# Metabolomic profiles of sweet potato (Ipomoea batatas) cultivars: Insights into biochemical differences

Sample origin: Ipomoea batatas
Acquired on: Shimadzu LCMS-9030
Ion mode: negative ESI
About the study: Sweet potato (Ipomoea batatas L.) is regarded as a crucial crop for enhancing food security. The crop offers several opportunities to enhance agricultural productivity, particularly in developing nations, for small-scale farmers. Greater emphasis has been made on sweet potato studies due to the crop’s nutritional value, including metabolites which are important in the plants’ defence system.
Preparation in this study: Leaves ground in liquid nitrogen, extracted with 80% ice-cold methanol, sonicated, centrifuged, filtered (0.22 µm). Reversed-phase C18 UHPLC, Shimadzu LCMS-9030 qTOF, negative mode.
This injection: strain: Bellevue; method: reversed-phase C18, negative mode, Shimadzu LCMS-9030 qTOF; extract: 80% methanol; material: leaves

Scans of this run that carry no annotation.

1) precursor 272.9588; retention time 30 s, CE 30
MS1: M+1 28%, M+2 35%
130.9847 (14)
114.9887 (100)

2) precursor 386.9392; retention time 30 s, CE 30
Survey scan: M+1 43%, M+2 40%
158.9784 (100)
130.9824 (12)
114.9879 (80)

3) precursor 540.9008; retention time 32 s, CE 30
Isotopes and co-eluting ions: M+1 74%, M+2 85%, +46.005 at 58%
158.9784 (100)
114.9874 (100)

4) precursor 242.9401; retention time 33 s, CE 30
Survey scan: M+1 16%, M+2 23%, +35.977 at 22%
130.9830 (22)
114.9885 (100)

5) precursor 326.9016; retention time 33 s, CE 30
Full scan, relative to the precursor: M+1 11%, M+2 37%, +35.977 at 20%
158.9779 (26)
130.9826 (9)
114.9881 (100)

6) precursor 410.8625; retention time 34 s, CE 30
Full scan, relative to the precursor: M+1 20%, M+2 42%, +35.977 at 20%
168.4751 (3)
158.9780 (100)
114.9887 (48)

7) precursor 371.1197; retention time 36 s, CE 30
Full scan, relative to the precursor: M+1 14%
191.0560 (100)
173.0452 (2)
127.0396 (3)

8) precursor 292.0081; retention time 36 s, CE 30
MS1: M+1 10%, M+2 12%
191.1348 (3)
191.0560 (100)
173.0443 (4)
171.0293 (2)
127.0396 (10)
111.0083 (2)
109.0299 (3)

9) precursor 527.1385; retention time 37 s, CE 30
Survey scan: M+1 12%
186.0076 (3)
185.0934 (4)
185.0223 (100)
152.9950 (6)
110.9850 (18)

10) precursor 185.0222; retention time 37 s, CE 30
110.9838 (100)

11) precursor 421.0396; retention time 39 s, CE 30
191.0562 (100)
191.0197 (14)
173.0466 (2)
173.0084 (4)
111.0085 (34)

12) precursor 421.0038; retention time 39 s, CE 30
191.0563 (100)
191.0188 (34)
127.0393 (4)
111.0083 (67)

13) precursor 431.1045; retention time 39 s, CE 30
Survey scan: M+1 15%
191.0558 (100)

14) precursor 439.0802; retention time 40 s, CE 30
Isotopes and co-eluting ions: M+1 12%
191.0546 (100)
111.0084 (75)

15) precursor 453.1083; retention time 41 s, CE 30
317.0538 (100)
110.9847 (46)

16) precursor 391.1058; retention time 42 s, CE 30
391.1049 (100)
317.0552 (22)

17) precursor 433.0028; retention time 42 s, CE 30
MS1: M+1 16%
203.0195 (49)
191.0194 (28)
129.0197 (19)
111.0086 (100)

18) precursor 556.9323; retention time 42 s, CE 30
191.0198 (100)
111.0086 (29)

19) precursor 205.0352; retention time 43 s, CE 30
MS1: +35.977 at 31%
174.1898 (100)

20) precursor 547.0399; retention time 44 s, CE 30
317.0560 (88)
191.0182 (100)
111.0085 (78)

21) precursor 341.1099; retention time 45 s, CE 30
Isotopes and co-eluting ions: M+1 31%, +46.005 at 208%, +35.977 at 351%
191.0559 (100)

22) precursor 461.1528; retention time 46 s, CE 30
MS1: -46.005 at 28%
415.1490 (100)

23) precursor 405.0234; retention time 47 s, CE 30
196.9941 (51)
191.0555 (64)
168.9982 (57)
125.0074 (94)
111.0085 (100)

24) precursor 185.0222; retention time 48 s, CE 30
110.9855 (100)

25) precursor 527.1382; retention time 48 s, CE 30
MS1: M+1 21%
185.6601 (7)
185.0219 (100)
110.9840 (23)

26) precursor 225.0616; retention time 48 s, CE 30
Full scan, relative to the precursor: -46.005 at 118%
101.0232 (100)

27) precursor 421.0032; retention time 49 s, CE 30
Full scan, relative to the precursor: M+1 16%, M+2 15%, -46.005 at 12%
191.0557 (78)
191.0208 (57)
111.0085 (100)

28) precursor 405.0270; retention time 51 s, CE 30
191.0570 (100)
191.0206 (38)
168.9988 (42)
111.0081 (54)

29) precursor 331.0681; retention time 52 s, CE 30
125.0241 (100)

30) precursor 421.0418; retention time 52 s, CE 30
191.0560 (75)
191.0189 (36)
111.0083 (100)

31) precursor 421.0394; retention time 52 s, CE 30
191.0562 (59)
191.0204 (32)
111.0084 (100)

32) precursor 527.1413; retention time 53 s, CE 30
185.0225 (100)
110.9834 (26)

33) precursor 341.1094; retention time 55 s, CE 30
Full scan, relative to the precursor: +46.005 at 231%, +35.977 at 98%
153.0177 (100)

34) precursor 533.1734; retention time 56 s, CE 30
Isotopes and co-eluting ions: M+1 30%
191.0561 (100)

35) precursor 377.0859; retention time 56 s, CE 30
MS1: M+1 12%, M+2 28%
185.0226 (100)

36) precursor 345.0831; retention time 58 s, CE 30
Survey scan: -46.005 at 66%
137.0240 (100)

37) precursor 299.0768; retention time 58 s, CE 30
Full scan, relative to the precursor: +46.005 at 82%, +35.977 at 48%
162.0324 (64)
101.3834 (100)

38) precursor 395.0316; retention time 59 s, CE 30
241.0028 (35)
153.0172 (100)

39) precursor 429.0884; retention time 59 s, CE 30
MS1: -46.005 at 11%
191.0565 (100)
127.0410 (5)

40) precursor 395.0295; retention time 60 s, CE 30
241.0037 (37)
153.0180 (100)

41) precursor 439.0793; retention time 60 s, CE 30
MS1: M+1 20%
426.2774 (100)

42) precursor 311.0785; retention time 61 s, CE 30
137.0244 (100)

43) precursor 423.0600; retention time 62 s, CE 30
199.0057 (100)
163.0400 (57)
119.0500 (75)

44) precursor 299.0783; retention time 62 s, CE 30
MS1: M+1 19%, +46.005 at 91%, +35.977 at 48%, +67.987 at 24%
137.0243 (100)

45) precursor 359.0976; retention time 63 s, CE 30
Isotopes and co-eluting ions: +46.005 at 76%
135.0457 (100)

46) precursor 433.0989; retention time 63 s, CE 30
168.0071 (100)

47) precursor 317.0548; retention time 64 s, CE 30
164.9863 (100)

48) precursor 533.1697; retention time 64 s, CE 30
191.0559 (100)

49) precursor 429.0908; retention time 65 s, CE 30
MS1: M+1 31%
191.0561 (100)

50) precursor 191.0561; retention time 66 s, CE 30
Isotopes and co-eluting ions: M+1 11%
108.0244 (100)

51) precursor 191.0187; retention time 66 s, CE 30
111.0071 (86)
109.0307 (100)

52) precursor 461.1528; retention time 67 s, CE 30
249.0247 (100)

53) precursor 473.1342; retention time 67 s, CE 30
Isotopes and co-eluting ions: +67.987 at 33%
189.0543 (100)

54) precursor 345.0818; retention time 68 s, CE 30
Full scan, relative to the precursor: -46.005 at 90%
137.0237 (100)

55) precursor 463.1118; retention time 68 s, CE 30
463.1106 (100)

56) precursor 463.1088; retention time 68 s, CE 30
463.1095 (100)
168.0069 (67)
112.9868 (35)

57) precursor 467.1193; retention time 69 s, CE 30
153.0189 (100)
125.0240 (90)

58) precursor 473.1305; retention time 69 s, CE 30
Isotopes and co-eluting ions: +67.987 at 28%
189.0571 (100)
137.0244 (82)

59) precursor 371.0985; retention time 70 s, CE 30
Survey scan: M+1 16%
191.0567 (100)

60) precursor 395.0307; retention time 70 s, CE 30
153.0177 (100)

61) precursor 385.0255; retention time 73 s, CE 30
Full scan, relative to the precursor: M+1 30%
153.0184 (100)
128.3635 (9)

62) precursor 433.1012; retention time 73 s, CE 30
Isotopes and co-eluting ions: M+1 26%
433.1003 (30)
191.0536 (21)
168.0061 (100)

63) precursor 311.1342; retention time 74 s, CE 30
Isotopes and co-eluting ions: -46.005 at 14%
171.0462 (100)

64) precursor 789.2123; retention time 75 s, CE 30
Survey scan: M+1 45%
789.2095 (100)
627.1545 (86)

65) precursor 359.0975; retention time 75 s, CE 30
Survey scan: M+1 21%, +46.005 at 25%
179.0362 (100)

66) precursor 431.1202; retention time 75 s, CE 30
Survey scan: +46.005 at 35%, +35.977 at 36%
137.0246 (100)

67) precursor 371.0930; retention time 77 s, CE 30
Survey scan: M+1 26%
197.0459 (100)
135.0447 (99)

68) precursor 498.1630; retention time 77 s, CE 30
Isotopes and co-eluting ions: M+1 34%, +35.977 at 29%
281.0660 (100)
161.0252 (43)

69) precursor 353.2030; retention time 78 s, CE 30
191.1467 (2)
191.1328 (2)
191.0563 (100)
179.0350 (39)
173.0453 (4)
161.0244 (4)
135.0449 (76)
134.0370 (9)
133.0288 (2)
127.0401 (6)
107.0502 (4)

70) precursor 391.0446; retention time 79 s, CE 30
216.9921 (100)

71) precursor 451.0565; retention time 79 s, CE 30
289.0723 (100)
245.0815 (46)
205.0508 (29)
203.0704 (21)
191.0552 (23)
188.0483 (7)
179.0343 (14)
165.0197 (7)
151.0389 (8)
149.0245 (9)
137.0246 (8)
125.0238 (14)
123.0450 (9)
109.0284 (9)

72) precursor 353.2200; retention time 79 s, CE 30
191.1484 (2)
191.1346 (3)
191.0560 (100)
179.0346 (32)
173.0449 (4)
161.0237 (5)
135.0448 (75)
134.0372 (9)
127.0406 (4)
111.0449 (2)

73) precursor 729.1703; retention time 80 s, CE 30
375.0713 (100)

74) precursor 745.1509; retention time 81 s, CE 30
391.0458 (78)
375.0697 (100)
176.7417 (12)

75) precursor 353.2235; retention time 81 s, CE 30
191.1499 (2)
191.1364 (3)
191.0560 (100)
179.0348 (33)
173.0448 (4)
161.0249 (4)
155.0358 (2)
135.1141 (3)
135.0449 (79)
134.0370 (9)
127.0399 (4)
111.0445 (2)

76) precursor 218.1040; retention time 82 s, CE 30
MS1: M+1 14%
116.0702 (100)

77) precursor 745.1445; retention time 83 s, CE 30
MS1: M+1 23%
391.0436 (86)
375.0706 (100)

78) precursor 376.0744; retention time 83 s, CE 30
202.0198 (100)
201.0174 (45)
179.0375 (22)
135.0454 (64)

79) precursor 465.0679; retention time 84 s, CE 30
375.0703 (100)
201.0163 (28)
191.0575 (60)
179.0358 (49)

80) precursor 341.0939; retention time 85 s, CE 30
161.0238 (100)
149.0604 (42)
135.0439 (59)
133.0269 (71)

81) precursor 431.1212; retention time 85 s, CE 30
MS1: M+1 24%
137.0239 (100)

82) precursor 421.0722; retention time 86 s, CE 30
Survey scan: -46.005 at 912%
375.0706 (84)
255.0210 (7)
201.0163 (100)
179.0329 (32)
135.0455 (10)

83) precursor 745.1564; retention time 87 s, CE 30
391.0453 (42)
375.0708 (100)
353.0859 (5)
167.2445 (4)

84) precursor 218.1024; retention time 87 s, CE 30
165.3531 (100)

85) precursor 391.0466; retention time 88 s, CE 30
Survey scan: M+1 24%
309.4977 (8)
216.9908 (100)
179.0363 (24)
135.0441 (35)

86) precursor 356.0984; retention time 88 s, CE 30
194.0641 (61)
193.0639 (100)
136.0468 (69)

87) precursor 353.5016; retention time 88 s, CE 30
192.0613 (6)
191.0558 (100)
180.0374 (4)
179.0348 (32)
173.0458 (5)
136.0486 (4)
135.1386 (2)
135.0446 (82)
134.0371 (6)
127.0400 (4)
111.0450 (4)
107.0482 (6)

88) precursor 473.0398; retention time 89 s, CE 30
375.0697 (100)
191.0559 (90)
179.0353 (60)

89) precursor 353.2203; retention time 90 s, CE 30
191.1493 (2)
191.1376 (3)
191.0562 (100)
179.0348 (32)
173.0451 (4)
161.0238 (4)
135.1143 (4)
135.0448 (86)
134.0369 (9)
127.0397 (4)
111.0450 (2)

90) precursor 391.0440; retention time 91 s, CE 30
216.9908 (100)
179.0325 (56)
134.0359 (42)

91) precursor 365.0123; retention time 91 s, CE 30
210.9915 (69)
153.0191 (100)
120.9959 (37)
119.0505 (48)
109.0289 (55)
108.0216 (48)
